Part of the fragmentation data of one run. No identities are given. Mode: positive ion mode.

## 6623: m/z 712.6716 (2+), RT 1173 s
105.0699/541; 117.0699/54; 122.0961/80; 131.0855/108; 355.3020/59; 384.3261/563; 384.4011/50; 386.3412/999; 401.3533/97; 403.3672/114

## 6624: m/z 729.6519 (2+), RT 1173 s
105.0698/505; 117.0698/192; 131.0855/357; 384.3255/999; 385.3291/471; 386.3420/348; 401.3533/424; 402.3553/181; 412.3568/604; 429.3848/305

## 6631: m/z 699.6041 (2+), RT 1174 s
105.0698/694; 117.0698/205; 122.0959/139; 131.0855/238; 355.2971/167; 382.3109/345; 384.3254/999; 399.3367/283; 400.3574/281; 401.3521/360

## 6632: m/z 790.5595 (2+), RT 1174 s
57.0700/49; 71.0855/51; 81.0697/65; 86.0961/58; 95.0856/59; 97.1013/46; 109.1013/40; 184.0732/999; 185.0768/105; 605.5497/205

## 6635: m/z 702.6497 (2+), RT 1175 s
105.0698/361; 117.0696/161; 131.0853/244; 356.3024/133; 358.3097/287; 384.3255/917; 385.3287/999; 401.3523/376; 402.3554/455; 666.5972/95

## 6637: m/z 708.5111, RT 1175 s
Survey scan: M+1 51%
58.9410/36; 61.9251/38; 167.0482/42; 383.1394/111; 439.2031/452; 439.5074/48; 495.2658/999; 551.3270/626; 607.3898/424; 663.4489/109

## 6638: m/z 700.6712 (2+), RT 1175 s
105.0697/983; 122.0964/177; 358.3088/175; 372.3249/592; 384.3251/209; 385.3284/125; 386.3408/999; 389.3512/87; 401.3565/98; 403.3680/165

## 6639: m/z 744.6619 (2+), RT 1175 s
60.0810/143; 105.0698/636; 117.0696/119; 122.0962/92; 131.0856/115; 184.0735/205; 384.3253/894; 386.3411/999; 401.3519/362; 403.3674/262

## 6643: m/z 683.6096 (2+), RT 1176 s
100.1119/709; 105.0697/285; 131.0852/178; 365.3606/234; 381.3833/432; 382.3865/963; 383.3893/650; 384.3252/886; 401.3520/328; 647.6344/999

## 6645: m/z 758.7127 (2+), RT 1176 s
74.0963/724; 105.0698/481; 117.0699/96; 131.0854/82; 184.0734/165; 384.3258/690; 386.3394/151; 401.3514/260; 414.3723/999; 431.4000/214

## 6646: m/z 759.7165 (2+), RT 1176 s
59.0606/893; 74.0964/999; 105.0698/750; 184.0730/870; 384.3286/532; 385.3287/474; 401.3507/284; 402.3561/396; 414.3724/605; 415.3763/966

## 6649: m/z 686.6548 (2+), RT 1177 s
105.0698/955; 106.0730/151; 358.3102/170; 384.3258/372; 385.3287/533; 386.3413/999; 387.3446/949; 402.3557/168; 403.3680/191; 404.3706/152

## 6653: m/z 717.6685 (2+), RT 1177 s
105.0698/999; 131.0855/263; 372.3264/244; 382.3115/198; 384.3256/949; 385.3286/276; 386.3405/460; 387.3442/603; 401.3513/422; 417.3472/285

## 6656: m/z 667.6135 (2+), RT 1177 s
100.1120/545; 101.1152/209; 105.0698/931; 382.3860/286; 383.3941/363; 384.3267/372; 384.4014/394; 385.4044/245; 386.3409/999; 649.6500/447

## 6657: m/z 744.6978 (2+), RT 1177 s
60.0810/191; 105.0698/602; 117.0697/119; 131.0855/144; 184.0736/175; 355.2989/115; 384.3257/880; 386.3410/999; 401.3521/415; 403.3674/304

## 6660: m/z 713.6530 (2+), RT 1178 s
105.0697/781; 117.0699/142; 131.0856/176; 384.3252/608; 385.3278/101; 386.3423/302; 387.3458/192; 401.3507/134; 414.3727/999; 431.3973/84

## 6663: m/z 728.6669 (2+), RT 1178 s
91.9906/72; 105.0698/416; 117.0698/136; 131.0852/175; 145.1012/94; 355.2990/134; 384.3256/999; 386.3411/260; 401.3514/414; 665.5928/108

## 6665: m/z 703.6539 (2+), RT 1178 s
105.0698/447; 131.0853/224; 358.3100/215; 359.3129/334; 384.3257/438; 385.3291/999; 386.3324/591; 401.3519/206; 402.3561/412; 403.3588/249

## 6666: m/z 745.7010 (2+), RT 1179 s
60.0809/164; 105.0698/565; 131.0854/194; 384.3252/999; 385.3293/529; 386.3413/521; 387.3449/706; 401.3528/672; 402.3541/227; 404.3702/205

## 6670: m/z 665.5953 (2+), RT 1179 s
83.0854/42; 100.1120/950; 117.1385/211; 364.3568/234; 366.3724/255; 381.3835/990; 383.3990/999; 384.3261/30; 647.6440/692

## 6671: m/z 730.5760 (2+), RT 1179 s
105.0698/403; 117.0700/68; 122.0964/57; 131.0855/84; 355.2995/72; 384.3255/599; 386.3412/999; 401.3524/250; 403.3675/227; 667.6130/81

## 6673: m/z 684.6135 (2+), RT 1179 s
100.1121/391; 105.0699/683; 131.0855/400; 382.3871/369; 383.3898/508; 384.3257/855; 385.3289/999; 386.3410/434; 401.3520/272; 648.6369/547

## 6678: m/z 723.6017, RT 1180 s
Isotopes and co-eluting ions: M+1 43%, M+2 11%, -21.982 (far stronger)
59.0493/42; 175.0254/38; 184.0725/50; 242.9078/35; 254.2441/34; 723.6001/999

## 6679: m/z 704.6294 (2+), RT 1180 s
105.0698/510; 359.3123/384; 360.3178/318; 384.3273/349; 385.3281/999; 386.3319/982; 387.3364/354; 402.3549/492; 403.3596/458; 704.6379/547

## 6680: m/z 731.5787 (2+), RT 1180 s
105.0699/528; 384.3258/424; 385.3289/532; 386.3411/753; 387.3446/999; 401.3515/201; 402.3553/237; 403.3680/191; 404.3709/212; 668.6172/141

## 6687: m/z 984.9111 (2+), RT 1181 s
105.0697/333; 131.0853/171; 358.3098/564; 375.3358/213; 384.3255/999; 385.3286/468; 401.3521/544; 402.3554/237; 639.5824/141; 666.6006/168

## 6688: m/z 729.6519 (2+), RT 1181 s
105.0698/531; 117.0697/238; 131.0853/313; 355.2984/160; 384.3254/999; 385.3292/360; 386.3417/373; 401.3517/454; 412.3563/475; 429.3838/215

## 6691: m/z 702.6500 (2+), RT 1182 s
105.0698/373; 117.0697/215; 131.0853/256; 355.2993/121; 356.3020/152; 358.3101/270; 384.3257/905; 385.3287/999; 401.3523/389; 402.3556/493

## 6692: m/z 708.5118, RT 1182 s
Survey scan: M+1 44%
215.2036/43; 383.1426/54; 439.2029/372; 484.5204/51; 495.2653/999; 551.3291/522; 589.9069/42; 607.3891/329; 663.4451/95; 671.5106/46

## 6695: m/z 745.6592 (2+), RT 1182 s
60.0808/165; 105.0697/694; 184.0736/269; 384.3258/999; 385.3285/514; 386.3424/573; 387.3433/638; 401.3536/504; 402.3541/242; 665.5939/181

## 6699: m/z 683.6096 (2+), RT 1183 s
100.1120/733; 105.0697/304; 131.0854/204; 365.3606/267; 381.3836/437; 382.3867/979; 383.3900/695; 384.3253/922; 401.3519/304; 647.6351/999

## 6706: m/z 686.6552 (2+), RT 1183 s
105.0698/928; 106.0733/154; 131.0855/133; 358.3097/152; 384.3264/343; 385.3291/482; 386.3411/999; 387.3445/903; 402.3565/157; 403.3676/139

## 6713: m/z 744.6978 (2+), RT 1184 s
105.0698/586; 117.0696/106; 122.0964/104; 131.0856/127; 184.0741/114; 355.2993/133; 384.3255/875; 386.3414/999; 401.3521/421; 403.3680/259

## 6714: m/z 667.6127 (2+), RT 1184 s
100.1121/522; 101.1154/190; 105.0698/854; 382.3867/344; 383.3952/428; 384.3253/390; 384.4020/335; 385.4060/279; 386.3414/999; 649.6510/551

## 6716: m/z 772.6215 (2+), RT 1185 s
86.0964/90; 184.0734/999

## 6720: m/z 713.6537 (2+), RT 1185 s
105.0698/746; 117.0699/138; 122.0964/109; 131.0853/198; 384.3257/636; 386.3427/276; 387.3431/155; 401.3513/173; 414.3729/999; 431.4019/160

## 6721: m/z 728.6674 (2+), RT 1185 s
105.0699/371; 117.0698/109; 131.0853/147; 355.2979/158; 367.2962/69; 384.3256/999; 386.3407/420; 401.3525/404; 647.6274/70; 665.5953/102

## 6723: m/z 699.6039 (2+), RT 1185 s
105.0698/999; 117.0696/251; 122.0966/172; 131.0854/332; 382.3095/388; 384.3255/906; 399.3355/198; 400.3617/162; 401.3525/425; 417.3466/247

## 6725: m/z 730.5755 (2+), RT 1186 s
105.0698/384; 117.0697/68; 131.0853/90; 339.2881/117; 355.2989/85; 384.3256/555; 386.3412/999; 401.3524/268; 403.3680/219; 667.6137/88

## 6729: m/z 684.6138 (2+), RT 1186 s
100.1120/319; 105.0700/649; 117.0698/273; 131.0858/388; 382.3890/445; 383.3897/664; 384.3256/828; 385.3293/999; 386.3413/330; 648.6389/559

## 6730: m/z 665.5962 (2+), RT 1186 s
83.0854/54; 100.1120/997; 117.1386/204; 364.3565/212; 366.3725/227; 381.3835/947; 383.3991/999; 384.3253/31; 647.6440/698

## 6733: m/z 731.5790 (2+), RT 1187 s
105.0698/578; 384.3256/450; 385.3287/511; 386.3414/777; 387.3448/999; 401.3530/191; 402.3544/235; 403.3684/170; 404.3714/238; 668.6171/143

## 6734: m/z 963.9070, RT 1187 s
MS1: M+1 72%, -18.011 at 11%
91.9913/39; 100.1120/395; 117.1385/40; 364.3569/200; 381.3835/999; 645.6279/739

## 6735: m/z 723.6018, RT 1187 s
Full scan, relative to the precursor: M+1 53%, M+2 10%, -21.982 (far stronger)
59.0492/29; 112.0174/25; 184.0729/37; 204.0663/28; 266.3206/26; 429.9592/22; 539.5002/25; 695.4357/29; 707.2760/34; 723.5997/999

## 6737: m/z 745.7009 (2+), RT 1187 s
60.0809/180; 105.0696/568; 117.0696/173; 131.0854/177; 384.3259/999; 385.3289/501; 386.3419/417; 387.3447/555; 401.3532/677; 402.3557/304

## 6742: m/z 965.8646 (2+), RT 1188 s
100.1121/170; 105.0698/219; 117.0700/143; 355.2997/174; 381.3808/210; 382.3862/274; 384.3259/999; 401.3521/401; 646.6329/170; 647.6349/142

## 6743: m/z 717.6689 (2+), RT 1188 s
105.0698/923; 372.3260/279; 382.3096/214; 384.3253/999; 385.3291/342; 386.3401/318; 387.3444/687; 401.3535/377; 402.3540/193; 417.3443/246

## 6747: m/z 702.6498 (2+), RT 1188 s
105.0698/404; 117.0699/195; 131.0854/247; 355.3002/132; 356.3028/156; 358.3098/240; 384.3254/768; 385.3289/999; 401.3522/393; 402.3554/419

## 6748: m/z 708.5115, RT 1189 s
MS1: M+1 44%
91.9917/83; 264.1642/39; 272.2983/38; 295.2661/41; 383.1414/84; 383.3992/75; 439.2024/327; 495.2658/999; 551.3276/467; 607.3880/338

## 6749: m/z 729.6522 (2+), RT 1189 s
105.0698/686; 117.0698/247; 131.0855/301; 145.1009/183; 384.3256/999; 385.3297/403; 386.3412/629; 401.3512/442; 412.3567/644; 429.3855/240

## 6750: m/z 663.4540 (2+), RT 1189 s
57.0701/96; 100.1120/321; 364.3552/185; 381.3830/750; 383.1400/242; 439.2023/547; 495.2655/999; 551.3288/373; 607.3889/150; 645.6257/181

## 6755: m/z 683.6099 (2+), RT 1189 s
100.1120/652; 101.1153/194; 105.0697/296; 365.3606/235; 381.3836/435; 382.3866/961; 383.3905/648; 384.3257/914; 401.3527/291; 647.6349/999

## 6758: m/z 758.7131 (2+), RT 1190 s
74.0964/657; 105.0697/539; 131.0854/141; 184.0736/148; 355.3001/109; 384.3257/677; 386.3406/139; 401.3517/275; 414.3724/999; 431.3997/245

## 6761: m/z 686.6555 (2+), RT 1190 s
105.0698/805; 106.0732/124; 117.0697/105; 384.3258/288; 385.3292/375; 386.3415/999; 387.3446/725; 402.3554/120; 403.3681/136; 404.3712/112

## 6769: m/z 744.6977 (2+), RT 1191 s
60.0809/169; 105.0698/548; 131.0855/136; 184.0730/146; 355.2997/121; 384.3256/741; 386.3411/999; 400.3570/99; 401.3524/402; 403.3681/206

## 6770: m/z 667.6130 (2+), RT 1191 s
100.1121/622; 105.0698/801; 381.3851/239; 382.3858/351; 383.3933/374; 384.3259/468; 384.4023/348; 385.4057/287; 386.3413/999; 649.6508/526

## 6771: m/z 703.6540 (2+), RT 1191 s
105.0697/463; 131.0855/215; 358.3103/248; 359.3134/261; 384.3254/458; 385.3289/999; 386.3321/542; 401.3520/205; 402.3550/434; 403.3586/248

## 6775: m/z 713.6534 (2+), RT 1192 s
105.0699/802; 117.0700/81; 122.0961/83; 131.0855/141; 384.3260/467; 386.3426/274; 387.3444/191; 401.3515/172; 414.3729/999; 431.3978/95

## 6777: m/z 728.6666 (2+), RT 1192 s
60.0808/124; 105.0698/531; 117.0696/120; 131.0856/160; 355.2991/80; 384.3257/799; 386.3411/999; 401.3521/377; 403.3684/183; 665.5936/73

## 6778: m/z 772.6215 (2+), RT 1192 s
86.0964/99; 184.0733/999

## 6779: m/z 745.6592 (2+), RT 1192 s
105.0698/546; 184.0729/176; 384.3254/999; 385.3289/407; 386.3413/497; 387.3452/515; 401.3537/604; 402.3535/241; 404.3695/145; 668.6127/142

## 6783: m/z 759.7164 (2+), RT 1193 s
59.0606/614; 74.0964/999; 105.0697/551; 111.0917/261; 184.0733/952; 384.3255/400; 385.3274/502; 401.3508/218; 414.3709/503; 415.3777/878

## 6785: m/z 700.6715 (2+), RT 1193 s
105.0698/474; 117.0698/31; 122.0964/57; 384.3265/93; 385.3290/31; 386.3413/999; 401.3600/33; 403.3680/129

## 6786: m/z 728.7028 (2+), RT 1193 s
60.0809/144; 105.0698/493; 117.0697/72; 122.0964/56; 131.0855/83; 355.2994/82; 384.3256/518; 386.3413/999; 401.3514/238; 403.3674/153

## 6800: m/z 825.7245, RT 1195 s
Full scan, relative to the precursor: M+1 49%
86.0964/78; 124.9996/39; 184.0733/999; 185.0769/37

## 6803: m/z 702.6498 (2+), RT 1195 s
105.0697/432; 117.0697/207; 131.0854/212; 355.2985/161; 356.3028/130; 358.3093/287; 384.3253/860; 385.3286/999; 401.3518/385; 402.3555/454

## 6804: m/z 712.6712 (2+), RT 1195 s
105.0698/375; 122.0963/59; 384.3245/48; 386.3413/999; 403.3680/122

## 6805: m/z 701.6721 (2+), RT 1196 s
105.0697/272; 117.0696/138; 122.0963/46; 131.0854/195; 145.1008/55; 355.2987/166; 367.2990/49; 384.3254/999; 401.3521/450; 665.5969/90

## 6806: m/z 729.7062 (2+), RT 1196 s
60.0809/74; 105.0698/533; 122.0963/75; 384.3251/167; 385.3293/59; 386.3411/999; 387.3441/332; 401.3532/80; 403.3674/145; 412.3570/100

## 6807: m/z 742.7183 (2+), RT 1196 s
58.0654/93; 74.0963/999; 105.0696/88; 384.3252/67; 386.3410/200; 403.3640/32

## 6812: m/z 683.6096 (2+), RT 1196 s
100.1120/665; 105.0698/274; 131.0854/201; 365.3602/225; 381.3831/502; 382.3866/932; 383.3897/705; 384.3256/891; 401.3525/269; 647.6349/999

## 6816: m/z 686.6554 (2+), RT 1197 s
105.0698/478; 122.0962/65; 384.3253/59; 385.3286/99; 386.3411/999; 387.3447/168; 403.3678/150

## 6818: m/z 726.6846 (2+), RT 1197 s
58.0653/999; 100.1120/204; 105.0696/158; 117.1384/33; 364.3575/95; 381.3833/447; 386.3414/596; 403.3671/95; 645.6275/347; 646.6310/34

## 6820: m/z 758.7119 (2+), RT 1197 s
74.0963/651; 105.0698/483; 117.0697/109; 184.0732/375; 355.2979/90; 384.3254/619; 386.3399/172; 401.3528/290; 414.3728/999; 431.3993/242

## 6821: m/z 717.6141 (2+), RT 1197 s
105.0698/999; 106.0731/257; 131.0851/179; 384.3254/438; 385.3281/174; 386.3411/402; 387.3445/917; 388.3474/793; 389.3510/297; 401.3506/183

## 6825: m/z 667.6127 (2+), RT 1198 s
100.1119/636; 101.1155/165; 105.0698/848; 382.3864/429; 383.3923/346; 384.3263/507; 384.4017/358; 385.4044/200; 386.3411/999; 649.6513/550

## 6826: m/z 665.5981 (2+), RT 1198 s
83.0855/55; 100.1120/947; 117.1385/210; 364.3566/233; 366.3727/237; 381.3833/999; 383.3988/919; 384.3245/33; 647.6442/647

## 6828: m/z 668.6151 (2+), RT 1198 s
100.1118/212; 101.1154/134; 105.0697/999; 106.0728/112; 131.0859/129; 383.3930/135; 384.3255/217; 385.3275/310; 386.3413/424; 387.3439/563

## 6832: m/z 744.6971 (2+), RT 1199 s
60.0809/116; 74.0964/242; 105.0697/571; 122.0962/136; 131.0853/190; 355.2985/118; 384.3258/909; 386.3409/999; 401.3513/410; 403.3670/246

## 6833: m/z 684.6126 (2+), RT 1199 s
100.1119/418; 105.0697/609; 117.0696/251; 131.0853/305; 382.3874/467; 383.3906/484; 384.3250/842; 385.3287/999; 386.3419/363; 648.6362/591

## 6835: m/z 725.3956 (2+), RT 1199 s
71.0853/188; 100.1121/360; 354.9047/185; 364.3579/227; 381.3826/999; 439.8778/243; 482.2382/186; 484.1867/224; 645.6278/643; 653.7295/194

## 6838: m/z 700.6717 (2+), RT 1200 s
105.0697/416; 122.0960/46; 384.3256/33; 386.3411/999; 403.3675/171

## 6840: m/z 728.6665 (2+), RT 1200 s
58.0652/46; 60.0809/145; 105.0698/421; 117.0698/38; 122.0963/53; 131.0854/43; 384.3259/246; 386.3412/999; 401.3519/112; 403.3673/148

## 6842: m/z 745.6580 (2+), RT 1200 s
105.0697/636; 131.0856/193; 184.0735/188; 355.2994/193; 384.3254/999; 385.3280/558; 386.3416/583; 387.3444/631; 401.3529/619; 402.3543/244

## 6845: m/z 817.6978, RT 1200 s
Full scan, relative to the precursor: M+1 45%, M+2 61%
86.0963/80; 124.9998/37; 184.0732/999; 185.0768/38

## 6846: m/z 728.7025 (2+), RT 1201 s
59.0605/44; 60.0809/133; 105.0698/472; 122.0962/50; 131.0855/53; 355.3004/55; 384.3253/310; 386.3412/999; 401.3526/141; 403.3679/188

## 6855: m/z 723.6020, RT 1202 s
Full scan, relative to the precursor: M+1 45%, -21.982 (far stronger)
59.0492/27; 59.0604/38; 60.0810/32; 74.0964/40; 88.9634/26; 125.0841/25; 203.8122/39; 365.2062/34; 529.7116/39; 723.5986/999

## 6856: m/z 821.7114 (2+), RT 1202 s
86.0963/82; 124.9997/32; 184.0733/999

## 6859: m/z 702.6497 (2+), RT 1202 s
105.0698/429; 117.0699/192; 131.0855/233; 355.2998/135; 356.3028/131; 358.3098/285; 384.3258/801; 385.3288/999; 401.3523/359; 402.3555/476

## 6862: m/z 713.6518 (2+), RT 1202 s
105.0699/850; 131.0854/129; 355.2977/106; 384.3256/589; 386.3412/530; 387.3442/320; 401.3515/151; 403.3658/102; 414.3729/999; 431.3983/129

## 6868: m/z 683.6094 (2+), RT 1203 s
100.1120/674; 101.1153/229; 105.0698/333; 365.3595/219; 381.3839/407; 382.3863/974; 383.3899/645; 384.3255/999; 401.3517/244; 647.6347/934

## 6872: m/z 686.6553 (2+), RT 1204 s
105.0698/723; 106.0729/93; 122.0962/86; 131.0853/92; 384.3249/179; 385.3289/294; 386.3411/999; 387.3446/512; 402.3554/91; 403.3682/131

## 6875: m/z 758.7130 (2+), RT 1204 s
74.0963/668; 105.0698/490; 131.0851/122; 184.0732/169; 355.2994/87; 384.3259/670; 386.3411/142; 401.3522/361; 414.3724/999; 431.4007/175

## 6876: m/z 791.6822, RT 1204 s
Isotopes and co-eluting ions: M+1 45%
86.0962/68; 111.0910/47; 124.9999/40; 184.0732/999; 185.0766/46

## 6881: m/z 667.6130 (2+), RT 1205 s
100.1120/666; 105.0697/856; 381.3833/211; 382.3869/424; 383.3934/452; 384.3268/491; 384.4012/381; 385.4046/235; 386.3415/999; 649.6512/548

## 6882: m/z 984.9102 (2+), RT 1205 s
105.0697/191; 117.0697/129; 131.0853/167; 355.2989/131; 384.3254/999; 385.3289/259; 401.3519/547; 402.3557/170; 665.5975/195; 666.6013/100

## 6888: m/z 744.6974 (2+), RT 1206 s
60.0809/164; 105.0698/699; 117.0696/119; 131.0855/135; 355.2982/115; 382.3096/100; 384.3256/817; 386.3411/999; 401.3528/436; 403.3674/239

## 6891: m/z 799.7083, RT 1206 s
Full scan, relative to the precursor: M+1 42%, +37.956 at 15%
86.0961/75; 124.9997/33; 184.0732/999

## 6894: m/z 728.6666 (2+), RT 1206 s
60.0809/120; 105.0698/554; 117.0698/90; 131.0853/150; 355.2975/89; 384.3256/784; 386.3413/999; 401.3531/346; 403.3686/206; 665.5941/81

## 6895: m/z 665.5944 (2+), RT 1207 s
83.0853/57; 100.1120/959; 117.1385/181; 364.3564/256; 366.3719/202; 381.3833/999; 383.3988/989; 647.6441/618

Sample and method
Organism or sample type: Homo sapiens
MS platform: Thermo Q Exactive Orbitrap
Sample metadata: strain: A549; genotype: wild type; material: lung cancer cells; time: 24 hours; method: reversed phase C30, positive mode; treatment: 10pc FBS and [U-13C6] glucose
Data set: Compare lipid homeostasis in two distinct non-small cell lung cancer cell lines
